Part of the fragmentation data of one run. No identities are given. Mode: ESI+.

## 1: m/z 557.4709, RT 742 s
```text
102.0688: 4%
133.0962: 5%
155.1099: 5%
160.9824: 4%
167.0256: 4%
176.1435: 4%
177.1301: 6%
186.0266: 4%
215.1372: 4%
227.0507: 4%
227.1435: 4%
249.0692: 4%
253.1547: 5%
260.1927: 4%
262.2328: 4%
277.1561: 4%
278.1668: 4%
285.8276: 4%
289.1797: 4%
299.0846: 5%
302.1555: 4%
333.2042: 10%
349.8628: 4%
356.0942: 4%
370.7721: 4%
377.2382: 4%
388.4355: 4%
397.1459: 6%
422.8178: 5%
476.7794: 4%
516.0726: 4%
519.2929: 4%
529.8416: 5%
530.2352: 4%
540.4656: 4%
557.4695: 100%
```

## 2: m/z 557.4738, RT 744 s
```text
133.0918: 5%
137.1382: 4%
145.1216: 4%
155.0984: 6%
158.9769: 4%
169.0364: 4%
175.1118: 5%
209.0246: 4%
241.0702: 4%
251.1833: 4%
277.0919: 5%
289.8086: 4%
297.0991: 4%
301.2939: 4%
319.2475: 4%
326.1751: 4%
327.2278: 4%
331.1844: 6%
333.2041: 10%
350.2069: 5%
368.0959: 5%
375.1121: 4%
385.2824: 6%
389.2458: 5%
396.7838: 4%
423.1555: 4%
437.9044: 4%
485.1372: 5%
491.6917: 4%
496.2866: 5%
497.3233: 4%
502.7151: 5%
505.3794: 4%
547.1561: 4%
554.9138: 5%
557.4755: 100%
```

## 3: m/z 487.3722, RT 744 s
```text
101.9570: 17%
133.0939: 29%
137.0986: 18%
159.0671: 18%
189.0082: 22%
201.0465: 24%
213.2386: 21%
237.1144: 23%
249.1240: 15%
257.8428: 17%
273.1913: 18%
281.9708: 16%
283.1905: 17%
284.1078: 24%
284.9829: 15%
300.9731: 16%
308.8069: 19%
333.2133: 20%
335.0410: 22%
343.2335: 22%
368.6987: 19%
383.1122: 18%
384.7161: 26%
395.2647: 19%
400.1685: 19%
402.7236: 23%
410.1151: 23%
421.7704: 16%
429.3649: 23%
434.3799: 17%
444.3758: 19%
444.8494: 16%
448.3277: 16%
453.2107: 20%
469.3769: 15%
487.3727: 100%
```

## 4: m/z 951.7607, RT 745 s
```text
109.1103: 3%
112.0577: 2%
113.1398: 3%
122.9759: 3%
138.0604: 2%
208.0102: 2%
255.2723: 2%
257.2580: 2%
262.0434: 2%
264.8699: 2%
279.2076: 2%
284.8310: 2%
350.0574: 2%
369.7828: 2%
370.8578: 2%
398.2139: 2%
449.4012: 2%
466.2351: 2%
498.8582: 2%
507.3654: 2%
523.4489: 2%
534.1498: 2%
540.1574: 2%
552.5399: 2%
578.9303: 2%
579.5858: 2%
581.1133: 2%
644.0585: 2%
655.9989: 2%
715.0529: 3%
773.5856: 2%
810.6987: 2%
860.0580: 2%
902.5080: 2%
949.3358: 2%
951.7632: 100%
```

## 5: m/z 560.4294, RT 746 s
```text
110.0843: 6%
133.0996: 8%
144.0807: 6%
158.9807: 7%
171.0077: 6%
177.1219: 10%
189.0153: 6%
276.9024: 6%
286.9923: 6%
289.1803: 14%
304.8887: 7%
306.9992: 6%
311.0317: 7%
316.0263: 6%
329.2474: 10%
333.0692: 6%
333.2104: 11%
339.0656: 6%
341.3224: 6%
349.1839: 6%
349.2248: 7%
353.1698: 5%
361.7540: 7%
368.3508: 6%
382.0929: 6%
389.2898: 6%
405.1180: 9%
422.5051: 6%
443.8224: 8%
447.3201: 13%
448.7020: 6%
468.6849: 7%
469.1498: 6%
557.4780: 38%
558.4799: 35%
560.4304: 100%
```

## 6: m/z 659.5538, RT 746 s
```text
156.0096: 3%
184.0471: 4%
192.9685: 3%
193.0099: 3%
215.9077: 5%
229.0923: 5%
234.9146: 3%
265.2939: 3%
301.1674: 7%
302.1252: 5%
305.9100: 3%
306.1500: 3%
324.0202: 3%
325.0193: 3%
351.2656: 3%
373.2465: 4%
378.3099: 3%
381.2967: 3%
382.3260: 4%
387.7126: 3%
420.7458: 3%
422.7421: 3%
423.1427: 3%
444.2120: 3%
458.7582: 4%
463.4151: 5%
476.0077: 3%
487.0215: 3%
502.3228: 4%
519.3047: 3%
527.4450: 4%
559.8438: 3%
592.5209: 3%
655.9933: 6%
657.0095: 4%
659.5549: 100%
```

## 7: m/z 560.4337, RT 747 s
```text
133.0942: 15%
136.9539: 7%
138.0051: 7%
144.0886: 7%
145.0087: 9%
155.1055: 7%
155.1897: 7%
175.0774: 7%
177.1193: 6%
184.9029: 7%
184.9986: 6%
195.0849: 7%
228.9521: 6%
258.9859: 6%
282.9770: 11%
313.0313: 8%
321.3046: 7%
333.2162: 25%
334.2148: 12%
337.2213: 6%
350.3680: 6%
363.2316: 7%
371.2703: 9%
385.2838: 15%
389.2512: 10%
399.3032: 8%
407.5002: 8%
409.0828: 7%
413.3193: 7%
419.1101: 7%
485.4242: 7%
520.8896: 6%
557.4800: 14%
557.5768: 6%
558.4818: 30%
560.4323: 100%
```

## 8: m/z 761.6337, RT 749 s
```text
84.0471: 3%
84.0981: 4%
106.0777: 4%
125.0089: 4%
127.1601: 4%
142.8526: 4%
150.1642: 4%
161.1492: 3%
184.0869: 100%
185.0913: 9%
186.1004: 4%
187.0398: 4%
262.2729: 4%
266.2865: 6%
292.1213: 4%
301.1675: 4%
310.2796: 4%
323.3240: 4%
330.1980: 3%
342.7996: 4%
343.0941: 4%
372.0123: 3%
392.0473: 3%
411.1756: 3%
478.8457: 3%
501.3050: 4%
522.4008: 4%
563.2705: 3%
577.5630: 7%
578.5706: 3%
579.5835: 4%
580.5694: 3%
617.1318: 4%
667.0910: 5%
759.5651: 5%
761.6323: 98%
```

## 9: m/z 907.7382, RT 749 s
```text
131.0790: 3%
148.0089: 4%
176.9919: 2%
183.1159: 3%
209.1306: 3%
228.0443: 2%
249.1678: 2%
253.0960: 4%
257.2654: 2%
259.2684: 3%
287.8595: 2%
296.9554: 3%
305.0183: 3%
306.0093: 7%
309.1602: 3%
329.0179: 3%
341.3364: 3%
361.9668: 3%
496.4964: 4%
569.6623: 3%
606.9863: 2%
628.6616: 2%
635.0574: 3%
639.9510: 3%
641.2541: 3%
641.5511: 2%
716.2415: 3%
760.4858: 2%
772.3947: 2%
785.0088: 3%
807.4675: 2%
832.5243: 2%
892.7323: 2%
902.7563: 3%
903.7899: 5%
907.7371: 100%
```

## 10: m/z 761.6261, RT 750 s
```text
98.9885: 2%
114.9841: 2%
125.0094: 2%
132.0856: 3%
161.1402: 2%
178.0072: 3%
184.0848: 76%
184.1212: 2%
185.0856: 3%
280.3185: 2%
286.8291: 2%
311.1633: 2%
333.0220: 2%
339.3163: 2%
347.2420: 2%
365.9796: 2%
374.3590: 2%
402.9821: 2%
430.2151: 2%
446.7227: 2%
467.4351: 3%
469.4788: 2%
480.2038: 2%
481.2062: 3%
524.1193: 2%
577.5610: 3%
586.3836: 2%
593.8636: 2%
616.4003: 2%
620.6272: 2%
669.9579: 2%
687.0030: 2%
691.4807: 2%
749.3914: 2%
758.6434: 3%
761.6226: 100%
```

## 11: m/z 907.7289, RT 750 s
```text
131.0391: 2%
147.1116: 2%
241.2778: 2%
242.1339: 2%
244.9288: 2%
268.2762: 2%
281.0678: 3%
283.0341: 2%
299.9438: 2%
306.0031: 3%
321.2619: 2%
341.1973: 2%
373.2214: 2%
398.7752: 2%
403.7805: 3%
442.0921: 2%
462.7238: 2%
487.7649: 2%
555.0020: 2%
571.8130: 2%
607.1276: 2%
607.5930: 2%
613.8810: 2%
639.8243: 2%
656.4485: 2%
665.0994: 2%
696.7387: 3%
697.7518: 2%
730.9178: 2%
751.3462: 2%
753.6091: 2%
787.0022: 2%
805.9357: 2%
824.4833: 2%
831.7310: 2%
907.7303: 100%
```

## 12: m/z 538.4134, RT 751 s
```text
133.0928: 12%
144.0846: 14%
169.2075: 12%
181.0649: 11%
188.1517: 12%
266.9040: 11%
270.9726: 13%
286.3041: 11%
289.1790: 18%
306.0614: 11%
309.2062: 12%
313.1792: 10%
329.0148: 12%
336.0543: 20%
342.8590: 14%
345.2060: 10%
354.1809: 10%
376.4079: 13%
376.7358: 11%
377.2421: 21%
395.1100: 10%
415.0140: 11%
418.8456: 11%
425.7573: 13%
447.3152: 12%
465.1472: 13%
467.7424: 11%
472.7147: 11%
494.3017: 11%
497.3101: 17%
497.7816: 11%
498.3372: 10%
505.3645: 19%
524.4515: 12%
535.3539: 14%
538.4136: 100%
```

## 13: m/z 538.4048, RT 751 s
```text
97.1055: 7%
102.0744: 11%
134.0145: 6%
161.1154: 6%
176.0688: 5%
177.1252: 6%
199.0175: 8%
221.1282: 7%
226.9389: 6%
267.9407: 6%
276.2857: 6%
282.9763: 6%
289.1768: 8%
290.1793: 10%
299.2002: 6%
306.9727: 7%
315.0160: 8%
323.9928: 6%
331.1992: 6%
331.2281: 6%
337.0090: 6%
345.2217: 7%
361.2254: 6%
363.0450: 6%
371.3219: 6%
377.2339: 8%
377.3253: 6%
385.2669: 11%
389.2823: 7%
397.0966: 6%
440.7082: 6%
457.1333: 6%
463.3937: 6%
506.3734: 6%
517.2407: 6%
538.4048: 100%
```

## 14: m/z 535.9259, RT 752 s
```text
111.0772: 27%
144.0852: 26%
153.9996: 25%
176.0187: 28%
177.1202: 26%
184.1246: 25%
187.0357: 30%
188.1165: 27%
193.1555: 25%
203.1923: 33%
210.0987: 28%
240.9197: 28%
260.0858: 28%
270.9361: 26%
289.1813: 100%
295.2435: 29%
329.0069: 26%
330.1726: 28%
333.1991: 32%
341.2480: 26%
346.2133: 27%
347.0301: 32%
349.7386: 31%
370.0666: 26%
371.2583: 33%
377.2344: 53%
388.2654: 25%
389.2752: 34%
409.0771: 31%
413.3136: 27%
467.4162: 25%
472.1642: 27%
493.3401: 39%
497.3035: 27%
505.3722: 36%
533.3224: 27%
```

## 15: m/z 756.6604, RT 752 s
```text
128.0870: 10%
129.0991: 15%
131.1079: 13%
132.1159: 12%
135.1098: 12%
147.1086: 11%
155.0102: 13%
156.1408: 10%
158.9685: 16%
184.0816: 100%
184.1139: 10%
185.0267: 10%
235.1754: 11%
251.2060: 12%
257.2592: 20%
290.1578: 10%
305.1747: 10%
329.3232: 12%
333.2209: 10%
340.3049: 13%
351.2831: 10%
369.3633: 13%
373.3524: 14%
381.3168: 10%
406.3638: 10%
408.9646: 13%
422.3134: 15%
427.3365: 10%
431.1873: 11%
575.5192: 10%
585.2550: 11%
587.8691: 11%
615.7460: 11%
649.0101: 10%
697.5747: 13%
737.2474: 10%
```

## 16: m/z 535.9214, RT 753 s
```text
109.1073: 40%
123.1275: 45%
128.1082: 40%
133.0914: 42%
151.0327: 51%
168.0112: 44%
190.0198: 36%
192.0253: 40%
225.0153: 44%
241.0840: 44%
264.2804: 42%
268.9608: 41%
283.1782: 44%
283.9313: 38%
285.9816: 36%
289.1776: 100%
302.9741: 38%
306.6911: 44%
314.0134: 46%
314.2072: 44%
326.9158: 45%
328.9857: 53%
333.1954: 59%
333.9910: 37%
346.2032: 40%
349.7612: 54%
371.0311: 37%
371.2742: 58%
377.2327: 44%
405.2666: 42%
414.3043: 38%
452.6941: 37%
490.4795: 38%
505.3507: 58%
531.0794: 45%
533.3999: 41%
```

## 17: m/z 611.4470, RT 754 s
```text
113.1387: 11%
124.0882: 12%
135.9995: 10%
146.0998: 11%
155.0904: 10%
162.9140: 9%
184.9000: 9%
187.1535: 8%
192.0501: 10%
208.9314: 8%
229.0467: 8%
229.9139: 9%
240.9667: 9%
289.1975: 11%
294.1574: 10%
333.2063: 10%
333.2413: 10%
367.1625: 11%
376.7350: 10%
377.2374: 11%
379.2444: 8%
383.2681: 9%
389.2963: 9%
402.7734: 9%
415.2962: 11%
491.3031: 8%
503.6940: 8%
504.6994: 8%
518.9641: 8%
527.1973: 9%
529.4362: 9%
541.2006: 8%
589.4694: 9%
591.4208: 9%
609.1776: 9%
611.4506: 100%
```

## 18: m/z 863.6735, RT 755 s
```text
109.9092: 4%
119.0855: 4%
169.0780: 3%
174.1637: 3%
184.0834: 4%
190.8987: 4%
190.9179: 4%
215.1351: 4%
230.1410: 3%
237.1566: 4%
265.2840: 3%
282.2933: 3%
302.8296: 3%
350.2862: 3%
351.2616: 4%
357.1989: 3%
367.3459: 4%
377.2642: 3%
392.7991: 3%
417.3610: 3%
429.3773: 3%
497.2027: 3%
501.0797: 3%
522.6702: 3%
524.8994: 3%
538.3602: 4%
550.8618: 3%
603.5659: 4%
605.5714: 3%
622.0346: 3%
657.6251: 4%
667.6594: 4%
675.6657: 3%
727.8293: 3%
780.4109: 4%
863.6737: 100%
```

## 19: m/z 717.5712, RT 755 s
```text
133.0909: 5%
170.0435: 5%
172.9068: 6%
174.1270: 5%
180.0015: 4%
184.0776: 5%
189.1040: 7%
200.1624: 5%
204.8836: 5%
264.2900: 5%
299.2152: 5%
301.1542: 4%
344.2224: 4%
358.7145: 4%
367.7193: 4%
413.2063: 5%
443.3663: 5%
470.8863: 5%
476.9880: 4%
494.7591: 4%
509.4172: 6%
511.4201: 5%
535.8495: 4%
538.5414: 6%
539.5601: 5%
554.7925: 5%
581.2787: 4%
589.4304: 5%
603.6359: 7%
611.4458: 4%
615.4978: 5%
685.4972: 6%
704.2030: 5%
704.4984: 4%
715.4516: 5%
717.5743: 100%
```

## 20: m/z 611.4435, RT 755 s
```text
127.1459: 15%
137.1017: 9%
171.1028: 9%
184.0767: 10%
184.8963: 12%
185.2017: 10%
209.0962: 14%
229.0506: 10%
232.9146: 9%
255.1136: 10%
263.2127: 11%
272.1987: 12%
289.1719: 9%
301.1611: 11%
326.8159: 11%
329.2564: 10%
333.1956: 11%
345.2595: 13%
413.3018: 9%
425.2518: 11%
427.5258: 13%
432.8194: 9%
441.3303: 10%
446.7127: 10%
482.7402: 10%
502.7631: 11%
504.6835: 12%
506.3485: 9%
540.0126: 9%
549.1183: 10%
558.0278: 10%
564.4133: 16%
567.1794: 9%
578.3967: 9%
608.4119: 13%
611.4466: 100%
```

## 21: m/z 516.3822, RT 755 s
```text
50.9364: 18%
102.0685: 12%
123.1257: 11%
175.1322: 15%
183.1246: 12%
185.1205: 14%
186.0982: 11%
191.0580: 14%
203.1092: 13%
227.1473: 17%
230.2073: 12%
250.0715: 13%
265.1674: 13%
303.1895: 12%
304.2495: 10%
312.9653: 10%
313.1975: 12%
321.2411: 12%
322.9928: 12%
329.2529: 14%
352.8803: 10%
364.0046: 11%
382.7862: 14%
388.7792: 15%
393.1538: 12%
405.1230: 11%
405.2350: 11%
415.2762: 13%
418.6859: 11%
444.2374: 13%
447.1288: 11%
450.7551: 18%
470.7742: 12%
505.3358: 11%
513.4415: 11%
516.3807: 100%
```

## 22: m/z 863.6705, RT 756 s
```text
94.0776: 2%
117.0927: 2%
133.8830: 2%
148.1041: 2%
157.1228: 2%
178.8775: 2%
184.0789: 5%
204.0902: 3%
265.2609: 2%
284.8267: 4%
320.8808: 2%
329.0543: 2%
338.7852: 2%
342.7957: 2%
346.8009: 2%
368.7715: 2%
422.0852: 2%
435.3533: 2%
470.3723: 2%
481.2163: 2%
483.2242: 2%
504.7030: 2%
516.1818: 2%
540.3721: 2%
570.2360: 2%
603.5518: 3%
617.5796: 3%
658.4246: 2%
666.4932: 2%
670.9804: 2%
722.5020: 2%
725.5818: 2%
749.4618: 2%
779.7267: 2%
861.7568: 2%
863.6709: 100%
```

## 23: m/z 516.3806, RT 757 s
```text
52.0604: 14%
117.0958: 12%
158.9670: 10%
169.1967: 9%
170.1988: 10%
179.0344: 12%
206.9942: 13%
209.1217: 9%
240.8562: 9%
250.0900: 9%
264.9599: 10%
273.1896: 9%
282.9645: 10%
284.8166: 11%
299.8409: 9%
301.1779: 9%
306.7554: 11%
333.2011: 20%
334.2054: 10%
343.7241: 10%
364.8084: 10%
371.2607: 10%
371.7588: 14%
376.9779: 12%
385.7704: 10%
387.2437: 10%
399.2963: 10%
419.2843: 13%
424.2228: 11%
431.2780: 9%
443.1647: 10%
443.9978: 12%
495.3243: 12%
505.3491: 13%
506.3538: 15%
516.3809: 100%
```

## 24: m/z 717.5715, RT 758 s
```text
147.1308: 7%
184.0782: 12%
241.8752: 5%
248.2543: 7%
252.2731: 6%
264.2788: 7%
265.1156: 7%
280.3090: 6%
282.2860: 5%
283.2989: 5%
287.2977: 5%
312.2653: 6%
355.2997: 7%
362.1857: 6%
382.7620: 5%
388.8372: 6%
389.3469: 5%
407.3336: 5%
407.7791: 7%
418.8315: 7%
446.7244: 5%
473.1656: 9%
497.2637: 5%
506.3788: 6%
518.5150: 5%
519.5063: 7%
537.9348: 6%
550.5715: 5%
563.1897: 5%
573.2582: 6%
579.3046: 6%
605.2473: 7%
609.3033: 6%
620.1607: 5%
653.3183: 7%
717.5712: 100%
```

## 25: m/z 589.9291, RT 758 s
```text
114.9589: 8%
117.0957: 16%
142.9420: 9%
166.0953: 8%
171.1076: 11%
197.2283: 10%
240.0516: 8%
250.1905: 10%
261.2390: 9%
270.7996: 13%
273.2026: 11%
279.2184: 11%
284.8230: 9%
289.1754: 19%
301.2191: 9%
334.7506: 10%
349.1925: 8%
361.2633: 10%
370.7666: 8%
371.2494: 8%
375.2276: 9%
393.7444: 11%
399.2899: 8%
461.0549: 8%
462.9734: 11%
464.6901: 9%
476.3403: 9%
500.0469: 8%
532.7928: 12%
533.4675: 8%
537.8564: 9%
546.2609: 8%
563.3966: 15%
573.1254: 10%
575.4525: 9%
589.9303: 100%
```

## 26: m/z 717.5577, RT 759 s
```text
133.1270: 6%
143.0743: 7%
184.0756: 6%
210.1509: 8%
211.2068: 6%
242.8609: 8%
247.2452: 5%
252.2713: 7%
255.0701: 6%
264.2726: 12%
264.3080: 12%
265.2553: 5%
266.2895: 5%
267.9529: 6%
283.2834: 6%
308.3132: 7%
324.2769: 6%
372.7180: 5%
375.9062: 6%
378.2801: 6%
384.7563: 6%
403.3400: 7%
415.1582: 5%
447.5019: 7%
518.4991: 12%
520.5028: 8%
536.4904: 13%
537.5158: 7%
571.3220: 5%
573.6857: 6%
624.6270: 5%
637.8915: 5%
642.6447: 7%
699.5571: 8%
715.1495: 5%
717.5597: 100%
```

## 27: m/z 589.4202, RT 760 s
```text
117.0914: 9%
133.0869: 10%
143.1171: 9%
147.0755: 12%
161.1199: 11%
169.0719: 9%
173.0339: 9%
187.1288: 11%
215.1219: 12%
220.8741: 9%
232.9188: 13%
234.1460: 8%
249.0708: 10%
282.8721: 10%
289.1656: 12%
307.8039: 10%
310.2709: 10%
312.9939: 9%
315.1781: 11%
333.1958: 15%
374.9664: 17%
382.7201: 9%
390.2108: 10%
393.9855: 9%
401.7567: 9%
407.2457: 9%
419.2141: 9%
455.9854: 10%
471.1396: 9%
494.0106: 9%
542.3874: 9%
559.3363: 10%
563.3866: 12%
587.4112: 9%
587.4507: 11%
589.4194: 100%
```

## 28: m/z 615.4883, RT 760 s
```text
115.0761: 7%
124.9384: 8%
142.9459: 7%
187.1561: 6%
199.9473: 7%
209.0717: 6%
213.2339: 5%
225.0443: 6%
238.1322: 6%
255.0987: 7%
261.1088: 5%
278.0750: 6%
281.2096: 8%
284.8178: 6%
294.1247: 7%
344.8424: 6%
356.1515: 6%
368.7186: 6%
370.9893: 6%
372.9061: 7%
376.7275: 6%
424.3006: 7%
443.3361: 7%
457.0386: 6%
459.6516: 7%
481.5821: 6%
503.7023: 6%
504.4834: 6%
531.0269: 8%
532.6818: 8%
557.1641: 9%
558.0284: 5%
611.4182: 8%
612.4410: 9%
613.4539: 9%
615.4894: 100%
```

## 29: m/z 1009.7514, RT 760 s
```text
147.0533: 7%
158.9665: 9%
167.1133: 12%
175.1346: 8%
243.9991: 9%
258.2611: 7%
276.8499: 9%
331.9353: 9%
379.9289: 7%
408.3014: 8%
430.2172: 7%
449.3835: 8%
476.4398: 8%
476.8738: 7%
493.9134: 7%
494.1519: 7%
532.9066: 8%
549.7358: 9%
569.3234: 7%
572.1062: 7%
584.1695: 7%
617.5035: 8%
658.9577: 10%
661.9410: 7%
695.9572: 10%
741.9211: 9%
743.9746: 8%
753.0294: 8%
823.0023: 9%
873.6146: 8%
909.1440: 7%
951.6810: 7%
990.8746: 9%
1006.0938: 7%
1007.5949: 9%
1009.7519: 100%
```

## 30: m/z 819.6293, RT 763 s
```text
109.9717: 4%
156.9556: 3%
163.0730: 6%
168.0654: 4%
176.1386: 5%
183.0672: 4%
184.0758: 48%
185.0825: 11%
186.0837: 5%
195.0006: 5%
195.0478: 4%
238.0129: 3%
240.8889: 4%
278.2180: 4%
282.2877: 3%
304.2192: 4%
305.9796: 3%
310.0578: 4%
336.0880: 6%
337.2734: 3%
339.2842: 4%
358.2182: 3%
398.1476: 4%
464.2235: 4%
553.6865: 5%
622.0917: 4%
632.5852: 3%
633.5929: 4%
636.7707: 3%
636.9689: 3%
656.6389: 5%
657.6172: 3%
738.5528: 3%
815.6412: 4%
816.6539: 5%
819.6292: 100%
```

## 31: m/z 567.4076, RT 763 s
```text
117.0937: 6%
120.0896: 8%
124.0804: 7%
129.0555: 7%
157.0826: 7%
184.8940: 8%
188.1556: 6%
193.0072: 7%
203.0601: 6%
221.1404: 6%
222.9532: 7%
229.8712: 7%
230.0822: 7%
240.8333: 7%
255.9474: 9%
257.2466: 8%
277.2275: 6%
290.1805: 7%
313.2054: 7%
314.0150: 8%
319.9357: 7%
331.9140: 7%
333.1913: 9%
357.2234: 6%
365.0434: 9%
370.7333: 7%
372.7454: 8%
403.0864: 10%
408.1092: 6%
433.2484: 9%
447.3049: 8%
485.0832: 7%
506.3744: 7%
507.3499: 6%
514.7690: 6%
567.4048: 100%
```

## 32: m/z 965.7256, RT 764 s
```text
89.0661: 3%
126.0542: 3%
178.1201: 3%
184.0744: 3%
185.8831: 4%
190.9141: 3%
213.0397: 3%
246.9768: 3%
282.3111: 3%
285.2847: 5%
289.9774: 3%
292.3075: 3%
294.9404: 3%
315.1891: 4%
319.2427: 4%
334.8393: 3%
357.0190: 4%
422.2890: 5%
422.7344: 3%
431.3482: 4%
464.3135: 3%
491.2141: 3%
497.8757: 3%
523.7420: 3%
558.7683: 4%
563.6516: 3%
567.3339: 3%
598.1957: 4%
636.5576: 3%
661.9726: 4%
697.0388: 3%
698.8400: 3%
724.5582: 4%
764.6223: 3%
889.7289: 4%
965.7281: 100%
```

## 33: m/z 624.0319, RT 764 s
```text
393.9703: 4%
413.9766: 3%
415.9714: 2%
455.9868: 3%
475.9930: 4%
477.9877: 6%
540.0062: 12%
541.0070: 2%
558.0141: 5%
622.0288: 100%
624.0309: 3%
```

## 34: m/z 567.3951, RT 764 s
```text
97.1023: 7%
117.1002: 9%
128.9631: 7%
142.9356: 7%
151.0134: 7%
177.1129: 10%
184.8892: 8%
186.9001: 8%
202.8948: 8%
205.1349: 8%
222.9403: 9%
241.0481: 7%
258.2600: 7%
265.1619: 8%
270.1035: 10%
284.8366: 8%
289.1605: 7%
290.9648: 8%
291.2328: 7%
300.9636: 8%
313.1646: 7%
334.1898: 7%
334.9679: 9%
349.0316: 7%
365.0156: 7%
403.2455: 7%
421.0949: 7%
441.0966: 7%
443.2995: 8%
448.2926: 8%
457.0693: 7%
462.9869: 7%
485.3197: 7%
518.6863: 8%
565.5402: 7%
567.3951: 100%
```

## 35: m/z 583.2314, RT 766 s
```text
133.1027: 3%
147.0468: 3%
151.1412: 4%
175.0547: 3%
185.0737: 4%
191.0734: 4%
213.0045: 4%
218.8461: 4%
235.1138: 4%
239.9973: 4%
257.2423: 4%
293.3330: 4%
301.2154: 4%
308.8249: 4%
315.8543: 4%
331.9876: 3%
332.9481: 4%
334.9823: 4%
336.0782: 4%
339.1425: 3%
350.9949: 3%
359.2468: 4%
378.2116: 3%
413.2534: 3%
421.3827: 4%
437.7665: 4%
450.3238: 4%
460.2697: 3%
506.3149: 3%
526.3594: 5%
529.6708: 3%
549.3431: 3%
558.0160: 7%
581.2551: 4%
581.5378: 4%
583.2325: 100%
```

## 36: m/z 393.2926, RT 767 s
```text
100.9580: 7%
112.1007: 9%
130.9977: 7%
135.0728: 7%
140.9810: 7%
141.9953: 7%
142.9966: 7%
144.9739: 8%
149.0208: 100%
149.1294: 8%
150.0236: 24%
152.9476: 7%
152.9919: 7%
153.0178: 10%
154.0781: 7%
158.9901: 7%
173.0051: 15%
174.9845: 14%
182.0493: 8%
184.0688: 13%
184.9869: 8%
186.9877: 9%
189.0034: 18%
192.8967: 8%
215.0547: 7%
227.0613: 7%
235.0346: 7%
247.8388: 8%
267.0936: 7%
313.1610: 10%
325.1347: 9%
331.1789: 10%
332.1941: 7%
382.1766: 9%
391.2704: 8%
393.2920: 11%
```

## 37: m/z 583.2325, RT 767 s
```text
105.0207: 10%
109.1031: 10%
142.1068: 9%
149.0786: 10%
177.1136: 10%
184.8900: 8%
185.0062: 8%
205.1015: 8%
210.0155: 9%
219.0081: 7%
222.0840: 9%
227.0555: 9%
234.1153: 9%
235.1170: 10%
278.2698: 9%
284.8101: 8%
301.1432: 9%
304.8211: 8%
315.1484: 9%
317.1984: 10%
321.2363: 9%
327.8143: 9%
330.1505: 10%
350.8909: 10%
362.8427: 8%
391.9652: 10%
393.7736: 9%
393.9511: 10%
414.2594: 9%
449.1902: 7%
475.9715: 10%
476.9835: 9%
507.2774: 10%
558.0074: 15%
581.6054: 9%
583.2295: 100%
```

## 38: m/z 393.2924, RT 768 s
```text
105.0695: 9%
116.9817: 9%
121.0224: 9%
123.0492: 10%
126.9650: 15%
149.0208: 100%
150.0266: 16%
151.9881: 11%
152.9931: 8%
153.0247: 10%
158.9900: 16%
167.0333: 18%
170.9957: 12%
171.0265: 8%
173.0081: 25%
174.9861: 18%
176.0017: 9%
184.0719: 14%
184.9869: 13%
189.0049: 15%
190.0062: 9%
190.0939: 9%
191.9345: 10%
198.9986: 13%
217.8829: 10%
226.9417: 11%
230.0425: 9%
254.0642: 9%
265.2745: 9%
273.0981: 10%
279.1558: 9%
281.2287: 8%
313.1789: 11%
330.9601: 9%
349.1859: 13%
372.1863: 10%
```

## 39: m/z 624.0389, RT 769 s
```text
331.9570: 2%
393.9742: 3%
413.9800: 2%
415.9744: 2%
455.9921: 3%
475.9968: 4%
477.9942: 6%
540.0100: 14%
541.0119: 2%
558.0223: 5%
622.0349: 100%
624.0380: 2%
```

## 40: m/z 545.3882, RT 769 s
```text
95.0844: 13%
133.0827: 8%
136.0596: 11%
141.9937: 9%
242.0109: 9%
257.2543: 10%
261.1297: 9%
262.0138: 10%
262.9670: 10%
268.8794: 11%
273.0841: 10%
289.2513: 10%
291.9826: 10%
296.8873: 10%
313.2101: 9%
314.2100: 12%
314.9998: 9%
315.1727: 9%
331.2094: 10%
332.2267: 8%
333.1899: 20%
333.2166: 18%
354.8339: 9%
377.7291: 14%
380.7484: 9%
384.6760: 10%
389.2473: 11%
421.2368: 9%
443.3251: 10%
444.2002: 8%
488.3687: 8%
495.4091: 8%
502.6782: 8%
523.4426: 10%
543.4077: 8%
545.3881: 100%
```

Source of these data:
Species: Homo sapiens
Instrument: maXis
Material: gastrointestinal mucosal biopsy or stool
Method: aqueous extract, maXis
Title: Human dataset
